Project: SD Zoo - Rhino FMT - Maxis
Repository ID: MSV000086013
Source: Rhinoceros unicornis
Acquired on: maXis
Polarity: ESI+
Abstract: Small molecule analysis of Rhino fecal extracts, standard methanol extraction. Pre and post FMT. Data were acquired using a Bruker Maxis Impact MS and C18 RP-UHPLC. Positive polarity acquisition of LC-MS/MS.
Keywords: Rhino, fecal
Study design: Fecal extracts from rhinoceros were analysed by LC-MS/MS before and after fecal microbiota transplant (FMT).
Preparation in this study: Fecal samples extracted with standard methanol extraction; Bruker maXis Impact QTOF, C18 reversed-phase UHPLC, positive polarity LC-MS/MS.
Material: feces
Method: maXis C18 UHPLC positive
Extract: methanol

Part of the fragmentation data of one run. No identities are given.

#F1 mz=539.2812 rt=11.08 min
strong [> 10 %]: 539.2815, 537.2997, 537.2577, 409.2184, 353.1913, 295.1539, 293.1338, 277.1407, 267.1204, 253.1050, 251.1252, 237.1108, 235.1291, 223.0989, 221.1154, 200.9520, 197.0774, 195.1001, 193.0843, 181.0847, 179.0687, 123.0418.

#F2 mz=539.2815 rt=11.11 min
strong [> 10 %]: 537.2972, 537.2666, 409.2196, 351.1786, 311.1466, 295.1525, 293.1345, 282.2812, 253.1403, 251.1272, 237.1102, 235.1311, 223.0940, 211.0938, 209.0785, 200.9518, 195.1009, 193.0852, 181.0847, 179.0696, 137.0575, 123.0419.

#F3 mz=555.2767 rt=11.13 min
strong [> 10 %]: 553.2947, 311.1464, 309.1333, 295.1521, 293.1353, 277.1407, 253.1396, 251.1245, 237.1107, 235.1318, 226.9527, 216.9223, 209.0797, 197.0810, 195.1006, 193.0842, 181.0847, 179.1042, 177.0871, 163.0728, 158.9654, 123.0428.

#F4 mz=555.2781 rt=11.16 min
strong [> 10 %]: 555.2780, 553.2980, 367.2103, 351.1796, 323.1481, 311.1483, 295.1517, 267.1194, 255.1210, 251.1248, 237.1101, 226.9531, 216.9238, 209.0772, 197.0785, 195.1016, 193.0845, 181.0837, 179.1049, 179.0672, 137.0588, 123.0416.

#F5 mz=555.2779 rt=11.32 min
strong [> 10 %]: 553.2927, 425.2197, 365.1945, 351.1800, 311.1469, 295.1522, 255.1207, 251.1238, 237.1103, 226.9517, 209.0789, 197.0788, 195.0993, 193.0831, 181.0842, 179.1053, 179.0686, 177.0900, 163.0730, 158.9650, 137.0569, 123.0424.

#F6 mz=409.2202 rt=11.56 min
strong [> 10 %]: 409.2210, 407.2397, 407.2022, 351.1775, 349.1951, 349.1650, 295.1524, 293.1365, 291.1535, 277.1403, 237.1108, 223.0954, 209.0780, 205.0462, 195.1006, 193.0842, 181.0851, 179.1051, 179.0674, 177.0874, 163.0721, 123.0429.

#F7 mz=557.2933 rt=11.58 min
strong [> 10 %]: 557.2953, 351.1794, 311.1491, 309.1681, 295.1516, 267.1231, 251.1261, 239.1244, 237.1105, 235.1315, 226.9540, 223.0958, 211.0945, 209.0801, 197.0813, 195.1004, 193.0846, 181.0850, 179.0710, 158.9642, 137.0592, 123.0418.

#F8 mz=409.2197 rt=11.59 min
strong [> 10 %]: 409.2218, 407.2422, 407.2040, 351.1779, 349.1648, 347.1844, 295.1522, 293.1353, 279.1569, 237.1100, 223.0941, 221.1175, 209.0806, 195.0993, 193.0838, 183.0638, 179.1043, 179.0687, 177.0869, 163.0744, 125.0214, 123.0430.

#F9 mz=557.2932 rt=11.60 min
strong [> 10 %]: 557.2900, 555.3085, 555.2820, 353.1946, 351.1767, 311.1449, 295.1538, 253.1435, 251.1268, 239.0892, 237.1099, 235.1315, 226.9531, 209.0792, 197.0762, 195.1004, 193.0861, 181.0843, 179.0692, 177.0883, 137.0590, 123.0424.

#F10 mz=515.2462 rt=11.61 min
strong [> 10 %]: 513.2694, 325.1633, 311.1492, 295.1522, 269.1373, 267.1206, 255.1221, 251.1267, 237.1096, 235.1320, 209.0783, 197.0773, 195.1010, 193.0839, 181.0841, 179.1045, 179.0682, 177.0893, 175.0337, 165.0527, 137.0574, 123.0419.

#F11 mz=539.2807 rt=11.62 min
strong [> 10 %]: 539.2841, 537.3024, 537.2659, 409.2217, 351.1752, 307.1505, 295.1534, 293.1395, 282.2816, 279.1235, 277.1422, 251.1251, 237.1106, 235.1304, 209.0790, 197.0793, 195.1008, 193.0850, 181.0841, 179.0690, 177.0882, 123.0412.

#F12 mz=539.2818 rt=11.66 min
strong [> 10 %]: 539.2892, 537.2980, 537.2620, 353.1955, 351.1786, 311.1488, 295.1514, 293.1378, 282.2805, 277.1425, 251.1244, 237.1112, 235.1311, 223.0955, 197.0772, 195.1003, 193.0850, 181.0852, 179.1043, 179.0687, 137.0585, 123.0428.

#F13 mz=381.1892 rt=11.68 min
strong [> 10 %]: 381.1859, 379.1700, 323.1459, 321.1281, 295.1518, 293.1707, 293.1386, 253.1034, 251.1252, 237.1100, 223.0937, 221.1143, 209.0788, 195.0994, 193.0856, 191.0671, 181.0834, 179.1059, 179.0685, 137.0580, 123.0422, 121.0620.

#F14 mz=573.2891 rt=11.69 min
strong [> 10 %]: 573.2919, 329.1579, 311.1458, 295.1519, 269.1346, 255.1192, 253.1422, 253.1058, 237.1098, 223.0956, 221.1134, 211.0954, 209.0773, 197.0797, 195.1002, 193.0837, 183.0622, 181.0834, 179.0694, 177.0888, 137.0595, 123.0419.

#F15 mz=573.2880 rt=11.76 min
strong [> 10 %]: 571.3112, 383.2080, 369.1855, 329.1584, 325.1649, 313.1651, 311.1453, 309.1347, 295.1495, 283.1148, 267.1199, 255.1201, 251.1255, 237.1104, 209.0800, 197.0798, 195.0995, 193.0847, 181.0848, 179.0689, 137.0578, 123.0422.

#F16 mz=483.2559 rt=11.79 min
strong [> 10 %]: 483.2574, 481.2507, 353.1958, 351.1790, 311.1472, 295.1507, 293.1735, 255.1210, 251.1264, 238.1118, 237.1104, 235.1288, 223.0939, 209.1149, 209.0797, 195.0996, 193.0844, 183.0640, 181.0835, 179.0688, 137.0596, 123.0424.

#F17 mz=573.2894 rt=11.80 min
strong [> 10 %]: 573.2968, 571.3018, 571.2714, 329.1562, 311.1470, 309.1663, 295.1519, 255.1204, 253.1436, 253.1050, 251.1240, 237.1102, 223.0965, 197.0787, 195.1021, 193.0859, 183.0630, 181.0831, 179.1043, 179.0668, 137.0577, 123.0419.

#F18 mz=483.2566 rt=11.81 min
strong [> 10 %]: 483.2561, 481.2486, 353.1948, 351.1786, 309.1674, 295.1517, 293.1349, 251.1265, 237.1105, 235.1301, 223.0965, 209.0821, 197.0799, 195.1001, 193.0840, 183.0641, 181.0847, 179.0680, 177.0901, 165.0549, 137.0573, 123.0423.

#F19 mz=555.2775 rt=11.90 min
strong [> 10 %]: 553.2988, 425.2144, 369.1888, 351.1796, 325.1592, 311.1477, 309.1698, 295.1516, 293.1399, 255.1221, 251.1283, 237.1104, 235.1305, 211.0925, 209.0769, 197.0827, 195.0997, 193.0846, 181.0837, 179.0694, 137.0578, 123.0427.

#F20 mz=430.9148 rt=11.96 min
strong [> 10 %]: 429.3180, 375.2520, 295.1521, 295.1207, 226.9517, 223.0926, 209.0790, 207.1016, 197.0779, 181.0863, 158.9656, 137.0578, 123.0419, 90.9779. weak [≤ 10 %]: 429.2291, 363.1784, 255.1210, 239.0900, 237.1085, 183.0660, 156.9871, 138.0641.

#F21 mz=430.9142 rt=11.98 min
strong [> 10 %]: 295.1145, 226.9505, 209.0776, 197.0790, 181.0815, 158.9647, 139.0734, 137.0561, 123.0413, 90.9778. weak [≤ 10 %]: 375.2448, 375.2174, 296.1514, 295.1488, 283.1174, 237.1123, 227.9530, 223.0960, 195.0990, 191.0667, 165.0508, 156.9854.

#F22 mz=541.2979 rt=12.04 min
strong [> 10 %]: 541.2980, 539.2900, 353.1922, 351.1764, 311.1471, 295.1544, 293.1393, 253.1402, 251.1248, 237.1108, 235.1317, 223.0933, 209.0805, 200.9536, 197.0796, 195.1017, 181.0840, 179.1035, 179.0685, 137.0587, 123.0431, 121.0626.

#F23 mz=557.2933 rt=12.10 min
strong [> 10 %]: 557.2997, 555.3117, 555.2800, 367.2111, 311.1464, 295.1539, 255.1236, 251.1261, 237.1099, 226.9511, 221.1155, 216.9229, 209.0774, 197.0794, 195.1011, 193.0842, 181.0843, 179.1040, 179.0682, 158.9656, 137.0587, 123.0429.
